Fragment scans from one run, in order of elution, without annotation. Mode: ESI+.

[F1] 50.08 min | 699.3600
305.368;7%
307.379;5%
323.290;49%
324.313;22%
325.312;32%
340.084;5%
341.120;4%
342.022;11%
519.577;2%
643.535;2%
680.682;3%
682.276;100%

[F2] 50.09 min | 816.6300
183.985;100%
184.973;22%
185.978;5%
385.242;3%
432.294;11%
631.561;9%
757.528;7%

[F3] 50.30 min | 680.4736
184.088;18%
185.118;3%
201.174;3%
223.131;3%
311.243;61%
312.265;5%
368.308;4%
369.452;7%
370.416;8%
395.231;3%
537.514;10%
539.559;10%
546.915;3%
568.331;5%
605.554;3%
606.488;4%
623.583;11%
624.438;100%
636.499;3%
645.390;3%
662.461;35%
663.481;27%

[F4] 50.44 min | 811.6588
184.022;100%
185.012;4%
627.577;10%
628.562;9%
670.621;2%
751.562;60%
752.569;57%
793.701;19%

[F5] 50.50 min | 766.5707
184.014;37%
361.243;19%
378.252;43%
389.295;19%
392.264;4%
406.276;76%
406.901;2%
526.312;4%
611.540;3%
625.529;100%
626.157;4%
707.531;13%
723.499;4%
748.585;19%

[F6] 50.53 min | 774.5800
184.011;60%
185.016;6%
186.042;2%
385.347;3%
390.254;8%
605.724;3%
631.594;8%
632.636;11%
633.588;100%
634.324;3%
731.534;10%

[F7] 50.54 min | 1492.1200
605.635;7%
703.606;4%
704.644;3%
718.593;4%
720.736;8%
732.576;39%
734.753;5%
744.583;4%
745.624;6%
746.644;100%
747.665;9%
748.659;8%
758.610;5%
760.620;55%
772.654;11%
774.625;6%
786.731;7%
788.744;6%
929.735;7%
971.769;5%
972.715;7%
1433.188;6%

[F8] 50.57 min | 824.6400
184.006;100%
184.977;13%
186.058;2%
639.573;3%
681.618;2%
682.617;4%
683.633;34%
765.564;3%

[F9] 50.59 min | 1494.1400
706.558;32%
720.675;15%
732.594;44%
733.671;19%
734.623;88%
746.707;32%
747.627;44%
748.712;37%
760.598;100%
761.697;27%
762.628;35%
774.641;20%
775.669;6%
788.630;35%
789.645;5%
802.675;6%
917.727;6%
930.546;7%
931.653;5%
943.559;6%
971.701;5%
1435.235;14%

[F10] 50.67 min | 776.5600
184.028;22%
185.058;3%
294.253;2%
385.256;37%
387.276;5%
390.254;14%
392.266;100%
392.932;3%
591.561;7%
635.583;9%
733.521;4%
758.569;17%

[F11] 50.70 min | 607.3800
265.226;9%
266.215;9%
267.211;5%
268.239;3%
495.282;9%
532.535;2%
551.326;100%
551.960;3%

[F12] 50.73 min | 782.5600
184.013;65%
599.547;15%
613.592;3%
627.588;8%
639.592;4%
640.704;8%
641.605;62%
642.233;2%
723.513;100%
724.500;3%
764.633;2%

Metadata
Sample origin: Homo sapiens
Mass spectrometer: LTQ Orbitrap Velos
Preparation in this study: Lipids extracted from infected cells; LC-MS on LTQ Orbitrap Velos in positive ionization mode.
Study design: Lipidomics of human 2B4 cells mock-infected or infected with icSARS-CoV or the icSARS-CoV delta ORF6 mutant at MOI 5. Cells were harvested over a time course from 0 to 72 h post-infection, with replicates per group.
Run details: dose: MOI 5; treatment: mock infection; material: cells; strain: 2B4; method: lipidomics, positive ionization, LTQ Orbitrap Velos; time: 72 h post-infection
Dataset: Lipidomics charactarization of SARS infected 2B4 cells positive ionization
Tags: proteomics
